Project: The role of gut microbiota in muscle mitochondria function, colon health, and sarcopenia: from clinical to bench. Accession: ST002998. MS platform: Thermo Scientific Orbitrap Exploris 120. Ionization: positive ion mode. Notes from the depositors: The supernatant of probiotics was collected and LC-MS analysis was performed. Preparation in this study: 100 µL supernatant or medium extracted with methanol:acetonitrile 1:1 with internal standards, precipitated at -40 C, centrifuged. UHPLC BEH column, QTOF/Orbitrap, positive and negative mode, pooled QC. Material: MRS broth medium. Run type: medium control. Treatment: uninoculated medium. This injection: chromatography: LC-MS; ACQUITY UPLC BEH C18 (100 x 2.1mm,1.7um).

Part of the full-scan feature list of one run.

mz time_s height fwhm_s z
251.1 112 9.0e7 5 1
747.8 112 8.7e6 15 -
228.1 113 1.1e7 5 -
229.1 114 1.2e7 3 -
762.8 114 8.7e6 13 1
200.1 115 1.3e7 5 -
231.2 116 1.3e8 2 1
231.2 118 3.0e8 3 1
209.1 118 6.8e7 4 1
496.3 119 1.2e7 11 1
518.3 123 2.5e7 10 1
518.8 123 1.2e7 11 1
227.1 126 9.9e6 5 1
540.3 126 4.3e7 9 1
540.8 126 2.2e7 11 1
562.3 127 8.0e7 8 1
562.8 127 4.7e7 8 1
291.1 127 1.1e7 5 1
137.0 128 1.4e7 4 1
584.4 130 1.1e8 9 1
584.9 130 6.6e7 9 -
606.4 130 1.4e8 7 -
606.9 130 8.6e7 7 1
217.2 130 5.6e7 3 1
812.5 130 8.5e6 4 1
812.9 130 8.5e6 4 1
827.5 132 9.1e6 5 1
650.4 132 1.1e8 3 -
607.4 132 3.4e7 7 -
842.2 132 1.4e7 3 -
841.9 132 1.2e7 4 1
842.5 132 9.1e6 4 -
628.4 133 1.7e8 7 1
628.9 133 1.0e8 9 1
195.1 133 4.9e7 3 1
857.2 133 9.8e6 4 -
856.9 134 1.5e7 3 1
404.1 134 1.2e7 3 1
856.5 134 1.1e7 3 1
871.2 134 9.9e6 4 1
239.1 134 9.2e6 3 1
314.1 134 2.1e7 4 1
871.6 134 1.1e7 4 1
886.2 136 1.1e7 3 1
672.4 137 2.1e8 8 1
650.4 137 1.8e8 8 1
672.9 137 1.4e8 8 1
650.9 137 1.2e8 10 -
915.6 137 1.0e7 3 1
74.7 137 9.1e6 8 -
152.1 138 1.1e7 4 -
695.9 139 1.8e7 8 1
716.4 141 2.9e8 5 1
694.4 141 2.4e8 7 1
738.4 141 2.4e8 7 1
716.9 141 2.1e8 5 1
738.9 141 1.7e8 7 1
694.9 141 1.7e8 7 -
760.5 141 1.4e8 2 -
203.1 141 3.1e7 3 1
79.6 141 1.3e7 5 -
82.1 141 1.1e7 7 -
77.2 141 1.1e7 7 -
233.1 142 2.1e7 5 1
498.3 142 1.7e7 7 1
498.6 142 1.3e7 7 -
760.5 144 1.6e8 5 1
782.5 144 1.3e8 5 1
761.0 144 1.2e8 7 1
783.0 144 1.0e8 5 1
487.2 144 4.3e7 3 1
513.3 144 2.0e7 7 -
244.1 144 1.0e7 4 -
513.7 144 9.5e6 7 -
804.5 145 8.8e7 10 1
805.0 145 7.0e7 10 1
527.7 145 4.1e7 5 1
528.0 145 3.1e7 5 -
513.0 145 2.6e7 7 1
263.1 145 1.8e7 7 1
528.3 145 1.6e7 5 -
542.3 146 5.3e7 9 1
557.0 146 4.4e7 10 1
542.7 146 4.1e7 9 1
557.3 146 3.6e7 10 -
543.0 146 2.2e7 4 -
557.7 146 1.9e7 10 -
212.1 148 1.3e7 5 1
571.7 149 4.4e7 9 1
229.2 150 6.7e7 7 1
848.5 150 5.3e7 8 -
586.7 150 4.3e7 8 1
586.4 150 4.2e7 9 1
572.0 150 4.1e7 9 1
601.4 150 3.4e7 8 -
601.0 150 3.2e7 8 1
871.0 150 3.1e7 8 -
892.5 150 2.2e7 8 1
572.4 150 2.0e7 9 1
587.0 150 1.9e7 9 -
601.7 150 1.6e7 8 -
225.1 151 5.2e7 3 1
616.0 151 1.6e7 8 -
616.4 151 9.2e6 8 -
826.5 152 5.7e7 11 1
827.0 152 4.9e7 11 1
893.0 152 1.9e7 9 -
915.1 152 1.1e7 8 1
439.3 152 9.9e6 5 1
849.0 152 4.3e7 9 -
233.1 152 4.2e7 4 1
870.5 152 3.4e7 9 1
849.5 152 2.1e7 9 -
217.1 154 1.5e7 3 -
393.2 154 1.2e7 4 1
615.7 155 1.8e7 8 -
914.5 155 1.3e7 8 1
630.7 155 1.3e7 7 -
630.4 155 1.2e7 8 -
645.1 155 9.4e6 7 -
645.4 155 8.7e6 8 -
189.1 156 2.4e7 9 1
936.6 156 1.0e7 7 -
631.3 156 9.5e6 3 -
166.1 157 4.5e8 2 1
166.1 158 6.0e8 2 1
120.1 158 1.3e8 3 1
255.2 158 6.2e7 3 1
289.2 158 4.5e7 3 1
74.1 158 1.1e7 3 -
188.1 158 5.8e7 2 -
203.1 158 1.9e7 3 1
132.1 159 1.2e8 2 -
130.1 159 6.8e7 4 1
70.1 159 1.4e7 4 1
112.1 159 1.2e7 4 1
205.1 160 8.3e7 4 1
166.1 160 6.6e7 3 -
284.1 160 3.8e7 3 1
215.1 160 2.2e7 3 1
152.1 160 1.3e7 3 -
306.1 160 9.6e6 4 1
132.1 161 4.3e8 3 1
86.1 161 1.6e8 3 1
223.1 161 2.0e7 3 1
219.1 161 2.0e7 7 -
229.2 162 2.7e7 3 1
104.1 163 1.1e8 3 1
402.2 163 8.6e6 3 1
221.2 164 4.6e7 3 1
118.1 165 2.9e8 4 1
235.2 165 1.5e8 3 1
257.1 166 1.3e7 4 1
246.2 166 1.1e7 4 -
86.1 167 1.2e8 3 1
247.2 167 2.1e7 7 1
133.1 167 1.8e7 3 -
530.3 168 1.7e7 4 1
270.2 169 9.5e6 3 -
652.4 171 2.1e7 3 1
674.4 171 1.6e7 4 1
241.2 172 2.2e7 3 -
304.2 174 9.1e6 3 -
189.1 174 3.5e7 5 1
175.1 175 2.6e7 3 1
242.2 175 2.5e7 3 1
215.1 176 5.8e7 3 1
212.1 176 1.4e7 3 1
260.2 177 1.0e8 3 1
395.2 177 1.0e7 3 1
256.2 178 1.7e7 3 1
205.1 179 4.2e7 5 1
201.1 179 1.0e7 3 -
237.1 180 1.3e7 3 1
246.1 180 6.1e7 4 1
366.2 180 1.2e7 3 1
365.2 180 1.1e7 5 -
276.2 180 8.6e6 3 1
118.1 181 1.5e8 3 1
72.1 181 6.8e7 3 1
269.2 181 4.6e7 4 1
328.1 182 6.4e7 3 1
254.2 182 4.8e7 2 -
310.1 182 2.1e7 3 1
182.1 182 1.9e8 3 1
165.1 182 4.2e7 3 -
265.1 182 2.3e7 3 -
255.2 182 2.1e7 4 -
351.2 182 1.4e7 3 1
136.1 182 1.3e7 3 -
343.2 182 1.1e7 3 1
146.1 184 1.0e7 3 -
332.9 187 9.9e7 4 1
136.9 187 9.6e7 4 1
192.0 187 4.0e7 3 1
528.8 187 3.4e7 3 1
626.8 187 3.2e7 3 1
430.9 187 2.1e7 3 1
116.1 187 1.7e7 4 1
628.8 187 1.5e7 3 1
